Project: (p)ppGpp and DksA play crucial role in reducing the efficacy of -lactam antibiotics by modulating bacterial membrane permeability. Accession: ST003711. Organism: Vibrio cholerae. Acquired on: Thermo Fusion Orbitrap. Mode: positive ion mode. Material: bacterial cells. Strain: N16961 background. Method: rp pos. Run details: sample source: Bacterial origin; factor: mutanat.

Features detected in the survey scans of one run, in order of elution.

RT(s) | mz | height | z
440 | 131.9615 | 4.0e3 | -
440 | 253.2526 | 3.8e3 | -
440 | 171.1744 | 3.5e3 | -
442 | 521.2570 | 2.2e4 | -
442 | 141.0139 | 1.6e4 | -
442 | 629.6475 | 1.3e4 | 3
442 | 593.8435 | 1.2e4 | 2
442 | 516.3021 | 1.2e4 | -
442 | 181.0836 | 9.3e3 | -
442 | 243.1955 | 4.4e3 | -
442 | 149.9611 | 3.8e3 | -
442 | 178.0355 | 3.8e3 | -
442 | 251.2371 | 3.5e3 | -
444 | 155.0295 | 2.6e4 | -
444 | 129.0911 | 1.7e4 | -
444 | 112.1203 | 8.3e3 | -
444 | 100.0758 | 7.1e3 | -
444 | 271.1694 | 5.3e3 | -
444 | 449.1213 | 4.7e3 | -
444 | 299.2469 | 4.3e3 | -
444 | 241.1799 | 4.3e3 | -
444 | 112.0839 | 4.3e3 | -
444 | 345.1950 | 4.1e3 | -
444 | 387.0962 | 3.9e3 | -
446 | 237.1574 | 3.0e4 | -
446 | 148.9758 | 1.9e4 | -
446 | 330.2388 | 1.6e4 | -
446 | 141.0911 | 1.5e4 | -
446 | 137.0296 | 6.1e3 | -
446 | 159.1016 | 5.5e3 | -
446 | 112.0758 | 5.3e3 | -
446 | 243.2320 | 4.3e3 | -
447 | 217.1071 | 2.8e4 | -
447 | 205.0119 | 8.8e3 | -
447 | 109.0761 | 8.6e3 | -
447 | 279.1204 | 8.4e3 | -
447 | 265.2527 | 5.1e3 | -
447 | 154.9557 | 5.0e3 | -
447 | 313.1986 | 4.6e3 | -
447 | 247.0941 | 4.4e3 | -
447 | 129.0542 | 4.0e3 | -
449 | 302.2076 | 1.1e4 | -
449 | 217.0472 | 7.5e3 | -
449 | 156.1465 | 5.2e3 | -
449 | 137.0767 | 3.8e3 | -
449 | 295.2245 | 3.8e3 | -
451 | 74.0602 | 1.3e4 | -
451 | 225.1824 | 1.1e4 | -
451 | 250.9031 | 1.0e4 | -
451 | 213.0734 | 9.9e3 | -
451 | 271.1151 | 9.6e3 | -
451 | 182.0812 | 9.3e3 | -
451 | 259.2268 | 9.1e3 | -
451 | 114.0551 | 8.1e3 | -
451 | 76.0395 | 4.9e3 | -
451 | 356.0695 | 4.5e3 | -
451 | 136.0757 | 4.5e3 | -
451 | 179.1047 | 4.3e3 | -
451 | 103.0060 | 4.0e3 | -
451 | 236.2091 | 3.4e3 | -
451 | 355.2821 | 3.3e3 | -
453 | 667.7227 | 1.9e4 | 2
453 | 615.6366 | 1.4e4 | 3
453 | 123.0034 | 8.9e3 | -
453 | 128.1071 | 6.2e3 | -
453 | 163.1482 | 5.1e3 | -
453 | 331.2845 | 4.9e3 | -
453 | 104.0707 | 4.4e3 | -
453 | 162.9737 | 4.2e3 | -
455 | 565.2832 | 3.2e4 | -
455 | 120.9809 | 1.3e4 | -
455 | 572.3292 | 1.1e4 | -
455 | 177.1638 | 1.1e4 | -
455 | 171.1015 | 9.4e3 | -
455 | 169.0857 | 7.8e3 | -
455 | 100.1122 | 7.1e3 | -
455 | 226.1591 | 5.5e3 | -
455 | 151.1482 | 5.5e3 | -
455 | 181.0496 | 3.4e3 | -
456 | 342.2388 | 2.3e4 | -
456 | 148.9757 | 1.6e4 | -
456 | 205.0856 | 1.1e4 | -
456 | 118.0686 | 8.7e3 | -
456 | 192.9444 | 8.0e3 | -
456 | 191.0679 | 7.9e3 | -
456 | 207.0993 | 6.4e3 | -
456 | 155.0703 | 6.0e3 | -
456 | 302.1445 | 5.8e3 | -
456 | 179.0679 | 3.9e3 | -
456 | 225.1466 | 3.5e3 | -
456 | 194.1468 | 3.3e3 | -
458 | 162.9914 | 3.3e4 | -
458 | 195.0877 | 1.6e4 | -
458 | 153.0911 | 1.6e4 | -
458 | 593.1579 | 1.0e4 | -
458 | 277.9221 | 9.3e3 | -
458 | 175.1329 | 8.0e3 | -
458 | 113.0190 | 6.2e3 | -
458 | 175.0730 | 5.4e3 | -
458 | 143.9969 | 5.2e3 | -
458 | 253.2526 | 4.9e3 | -
458 | 161.0961 | 4.8e3 | -
458 | 172.1414 | 4.8e3 | -
458 | 215.1281 | 3.7e3 | -
460 | 167.1067 | 1.7e4 | -
460 | 305.2687 | 9.9e3 | -
460 | 307.1905 | 5.7e3 | -
460 | 201.1122 | 5.6e3 | -
460 | 126.0551 | 4.6e3 | -
460 | 242.2197 | 3.7e3 | -
462 | 127.0347 | 3.2e4 | -
462 | 169.1204 | 2.5e4 | -
462 | 91.0391 | 8.7e3 | -
462 | 185.0808 | 8.3e3 | -
462 | 372.1058 | 6.9e3 | -
462 | 313.2738 | 6.2e3 | -
462 | 165.1274 | 5.8e3 | -
462 | 206.0668 | 4.6e3 | -
462 | 229.1799 | 4.2e3 | -
463 | 477.1464 | 3.1e4 | 1
463 | 771.3997 | 1.7e4 | -
463 | 205.0858 | 1.3e4 | -
463 | 877.7169 | 7.0e3 | -
463 | 153.0071 | 5.5e3 | -
463 | 251.2007 | 5.0e3 | -
463 | 129.0547 | 4.4e3 | -
465 | 194.1176 | 2.2e4 | 1
465 | 360.2131 | 1.4e4 | -
465 | 203.1279 | 1.2e4 | -
465 | 431.5649 | 9.5e3 | -
465 | 189.1122 | 5.8e3 | -
465 | 877.0487 | 5.5e3 | -
465 | 335.8807 | 5.2e3 | -
465 | 199.0965 | 4.6e3 | -
465 | 221.0784 | 4.6e3 | -
465 | 164.1363 | 4.0e3 | -
467 | 183.0628 | 2.1e4 | -
467 | 828.3717 | 1.4e4 | 3
467 | 157.0859 | 9.7e3 | -
467 | 568.8190 | 7.5e3 | -
467 | 117.1023 | 5.2e3 | -
467 | 111.0442 | 4.2e3 | -
467 | 152.0165 | 3.5e3 | -
469 | 177.1122 | 2.1e4 | -
469 | 129.0303 | 2.0e4 | -
469 | 121.0165 | 9.1e3 | -
469 | 169.0859 | 8.7e3 | -
469 | 308.8617 | 6.8e3 | -
469 | 219.0276 | 4.6e3 | -
469 | 158.9631 | 4.2e3 | -
469 | 221.1169 | 3.5e3 | -
471 | 408.2131 | 1.2e4 | -
471 | 218.0280 | 1.0e4 | -
471 | 112.0758 | 3.9e3 | -
471 | 238.0789 | 3.8e3 | -
471 | 310.8588 | 3.8e3 | -
471 | 362.8998 | 3.5e3 | -
472 | 344.2545 | 2.2e4 | -
472 | 479.1434 | 1.0e4 | -
472 | 131.1067 | 7.7e3 | -
472 | 469.0991 | 7.0e3 | -
472 | 244.8861 | 5.8e3 | -
472 | 306.2429 | 4.7e3 | -
474 | 195.0628 | 2.1e4 | -
474 | 193.0836 | 1.5e4 | -
474 | 871.7181 | 1.4e4 | -
474 | 662.9137 | 1.1e4 | 2
474 | 872.0515 | 8.9e3 | 3
474 | 122.0094 | 8.1e3 | -
474 | 137.0596 | 5.7e3 | -
474 | 376.2232 | 5.6e3 | -
474 | 449.1214 | 4.9e3 | -
474 | 150.0155 | 4.3e3 | -
474 | 299.1984 | 4.0e3 | -
476 | 520.6204 | 3.3e4 | 3
476 | 357.6978 | 2.0e4 | -
476 | 360.1756 | 1.6e4 | -
476 | 660.2266 | 1.1e4 | -
476 | 134.0380 | 6.4e3 | -
476 | 143.9969 | 5.7e3 | -
476 | 214.0897 | 5.4e3 | -
476 | 159.1016 | 5.2e3 | -
478 | 659.7253 | 2.9e4 | -
478 | 207.0992 | 2.2e4 | -
478 | 167.1066 | 1.7e4 | -
478 | 205.0859 | 1.1e4 | -
478 | 189.0887 | 6.5e3 | -
478 | 213.1486 | 6.2e3 | -
478 | 165.9255 | 5.4e3 | -
478 | 280.0967 | 4.8e3 | -
478 | 241.1799 | 4.5e3 | -
479 | 635.3850 | 3.1e4 | -
479 | 657.3669 | 3.0e4 | -
479 | 823.0403 | 2.1e4 | 3
479 | 225.1118 | 9.6e3 | -
479 | 293.0996 | 8.5e3 | -
479 | 237.1825 | 8.1e3 | -
479 | 144.9809 | 6.7e3 | -
481 | 360.2068 | 2.0e4 | -
481 | 148.9758 | 1.7e4 | -
481 | 382.1887 | 1.7e4 | -
481 | 329.1571 | 1.6e4 | -
481 | 694.3733 | 1.3e4 | -
481 | 229.1436 | 7.5e3 | -
481 | 212.0530 | 5.4e3 | -
483 | 141.0910 | 1.8e4 | -
483 | 347.2042 | 1.8e4 | -
483 | 107.0856 | 1.6e4 | -
483 | 228.2322 | 1.2e4 | -
483 | 479.2465 | 7.3e3 | -
483 | 217.8672 | 4.1e3 | -
485 | 359.7135 | 3.0e4 | -
485 | 340.2093 | 2.1e4 | -
485 | 191.9720 | 1.2e4 | -
485 | 351.2002 | 1.2e4 | -
485 | 325.2222 | 9.1e3 | -
485 | 476.7688 | 6.3e3 | -
485 | 457.2646 | 4.9e3 | -
486 | 288.2534 | 1.3e4 | -
486 | 866.3859 | 1.3e4 | -
486 | 501.2596 | 1.1e4 | -
486 | 153.0544 | 9.8e3 | -
486 | 227.1279 | 7.9e3 | -
486 | 177.0071 | 7.3e3 | -
486 | 185.0807 | 6.9e3 | -
486 | 355.2821 | 4.8e3 | -
486 | 253.2526 | 4.6e3 | -
488 | 149.0962 | 1.9e4 | -
488 | 165.0758 | 1.6e4 | -
488 | 135.0805 | 1.4e4 | -
488 | 104.0788 | 5.9e3 | -
490 | 523.2726 | 2.3e4 | 2
490 | 501.2907 | 1.9e4 | -
490 | 441.3073 | 1.8e4 | -
490 | 520.7951 | 1.7e4 | -
490 | 137.0962 | 9.6e3 | -
490 | 199.1323 | 8.6e3 | -
490 | 253.2164 | 6.5e3 | -
490 | 149.9974 | 6.4e3 | -
490 | 137.0296 | 4.6e3 | -
490 | 223.8841 | 4.2e3 | -
492 | 545.2858 | 3.0e4 | 2
492 | 542.8082 | 2.8e4 | 2
492 | 523.3038 | 2.4e4 | 2
492 | 164.1046 | 1.6e4 | -
492 | 183.1016 | 1.2e4 | -
492 | 244.2271 | 8.8e3 | -
492 | 116.0166 | 5.8e3 | -
492 | 104.0707 | 3.8e3 | -
494 | 251.1853 | 3.0e4 | -
494 | 562.3433 | 1.5e4 | -
494 | 145.1224 | 6.5e3 | -
494 | 282.2793 | 6.2e3 | -
495 | 545.3170 | 3.0e4 | 2
495 | 273.1672 | 2.0e4 | -
495 | 180.1594 | 1.9e4 | -
495 | 207.0686 | 9.1e3 | -
495 | 299.1264 | 5.9e3 | -
495 | 318.1445 | 4.8e3 | -
497 | 89.0599 | 3.2e4 | -
497 | 229.0505 | 2.1e4 | -
497 | 247.0853 | 2.1e4 | -
497 | 584.3564 | 1.7e4 | -
497 | 578.3212 | 9.9e3 | -
497 | 158.9631 | 5.2e3 | -
497 | 229.1799 | 4.3e3 | -
499 | 191.1043 | 3.1e4 | -
499 | 151.1118 | 2.8e4 | -
499 | 223.0940 | 2.6e4 | -
499 | 709.3619 | 2.3e4 | -
499 | 606.3696 | 1.7e4 | -
499 | 600.3346 | 1.3e4 | -
499 | 290.2690 | 1.2e4 | -
499 | 575.8432 | 6.7e3 | -
499 | 189.0886 | 6.5e3 | -
499 | 154.9647 | 5.2e3 | -
501 | 203.1278 | 2.7e4 | -
501 | 628.3827 | 2.0e4 | 2
501 | 171.1016 | 1.6e4 | -
501 | 233.0768 | 1.2e4 | -
502 | 650.3959 | 2.0e4 | -
502 | 444.5641 | 1.8e4 | -
502 | 163.0605 | 1.2e4 | -
502 | 622.3476 | 1.0e4 | -
502 | 221.0784 | 7.8e3 | -
502 | 393.0833 | 7.3e3 | -
502 | 127.9794 | 5.6e3 | -
504 | 644.3605 | 1.1e4 | -
504 | 181.0711 | 9.8e3 | -
504 | 173.1173 | 8.5e3 | -
504 | 209.1173 | 8.3e3 | -
506 | 472.2634 | 2.7e4 | 3
506 | 195.0992 | 2.4e4 | -
506 | 195.0651 | 2.2e4 | -
506 | 457.5876 | 2.0e4 | 3
506 | 459.2394 | 1.7e4 | 3
506 | 333.1444 | 1.4e4 | -
506 | 672.4087 | 1.4e4 | 2
506 | 470.9456 | 7.0e3 | -
506 | 311.2557 | 6.0e3 | -
506 | 225.1475 | 5.6e3 | -
506 | 150.0155 | 4.4e3 | -
506 | 267.1206 | 4.4e3 | -
508 | 162.9914 | 3.0e4 | -
508 | 699.3778 | 2.7e4 | 2
508 | 473.9147 | 1.6e4 | 3
508 | 285.1912 | 1.5e4 | -
508 | 88.9911 | 9.4e3 | -
508 | 159.9823 | 9.1e3 | -
508 | 159.9692 | 8.7e3 | -
508 | 716.4348 | 8.6e3 | -
508 | 277.1046 | 7.4e3 | -
508 | 185.0807 | 6.6e3 | -
508 | 161.0122 | 5.4e3 | -
508 | 163.9876 | 5.0e3 | -
510 | 699.4082 | 2.8e4 | 2
510 | 721.4213 | 2.3e4 | 2
510 | 718.9129 | 2.3e4 | 2
510 | 486.9384 | 2.2e4 | 3
510 | 503.2657 | 1.9e4 | 3
510 | 485.2866 | 1.7e4 | -
510 | 740.9263 | 1.7e4 | 2
510 | 721.3908 | 1.7e4 | 2
510 | 488.5903 | 1.5e4 | 3
510 | 202.0331 | 1.4e4 | -
510 | 131.9614 | 1.0e4 | -
510 | 229.1416 | 9.3e3 | -
510 | 209.0784 | 5.9e3 | -
510 | 205.1224 | 5.6e3 | -
511 | 501.9482 | 1.8e4 | -
511 | 516.2879 | 1.8e4 | 3
511 | 743.4346 | 1.4e4 | 2
511 | 743.4041 | 1.3e4 | -
511 | 499.9620 | 1.3e4 | -
511 | 275.1254 | 1.0e4 | -
511 | 243.0992 | 8.9e3 | -
511 | 249.1487 | 7.9e3 | -
511 | 316.2728 | 6.7e3 | -
511 | 99.0442 | 4.7e3 | -
513 | 101.0962 | 3.2e4 | -
513 | 180.0511 | 2.6e4 | -
513 | 104.9635 | 1.8e4 | -
513 | 514.9720 | 1.4e4 | -
513 | 529.3129 | 1.1e4 | -
513 | 765.4477 | 1.1e4 | -
513 | 762.9392 | 1.1e4 | -
513 | 532.9510 | 9.4e3 | -
513 | 199.1329 | 8.1e3 | -
513 | 317.1360 | 8.1e3 | -
515 | 317.1411 | 3.3e4 | -
515 | 471.1263 | 2.3e4 | -
515 | 530.9645 | 1.9e4 | 3
515 | 405.2461 | 1.5e4 | -
515 | 545.6402 | 1.5e4 | -
515 | 383.2641 | 7.5e3 | -
515 | 144.9482 | 5.1e3 | -
515 | 177.9927 | 4.5e3 | -
517 | 141.9587 | 2.8e4 | -
517 | 130.9630 | 1.9e4 | -
517 | 303.1203 | 1.7e4 | -
517 | 154.9557 | 1.2e4 | -
517 | 120.9809 | 1.2e4 | -
517 | 175.0754 | 1.0e4 | -
517 | 257.0785 | 9.1e3 | -
517 | 288.2251 | 7.3e3 | -
517 | 116.0166 | 5.4e3 | -
517 | 404.1272 | 5.1e3 | -
517 | 375.1829 | 4.9e3 | -
517 | 160.9600 | 4.2e3 | -
518 | 166.0355 | 1.0e4 | -
518 | 151.0452 | 9.4e3 | -
518 | 207.1365 | 7.1e3 | -
518 | 218.0281 | 6.5e3 | -
518 | 178.9638 | 5.9e3 | -
520 | 139.0754 | 3.1e4 | -
520 | 217.1199 | 1.7e4 | -
520 | 144.1383 | 1.5e4 | -
520 | 201.1485 | 8.2e3 | -
520 | 117.9894 | 8.1e3 | -
520 | 150.0155 | 4.7e3 | -
520 | 117.1023 | 4.5e3 | -
522 | 236.1857 | 3.1e4 | -
522 | 145.1224 | 2.1e4 | -
522 | 241.0293 | 2.1e4 | -
522 | 219.0474 | 2.1e4 | -
522 | 292.2847 | 1.8e4 | -
522 | 403.1939 | 1.2e4 | -
522 | 197.1148 | 1.0e4 | -
522 | 164.1363 | 6.8e3 | -
522 | 143.9591 | 6.4e3 | -
522 | 151.0966 | 5.7e3 | -
522 | 227.1275 | 5.5e3 | -
522 | 165.9879 | 5.4e3 | -
524 | 331.2090 | 1.6e4 | -
524 | 309.2271 | 1.6e4 | -
524 | 251.1643 | 1.1e4 | -
524 | 144.9809 | 6.6e3 | -
525 | 203.1067 | 2.8e4 | -
525 | 203.1278 | 9.0e3 | -
525 | 123.0805 | 8.0e3 | -
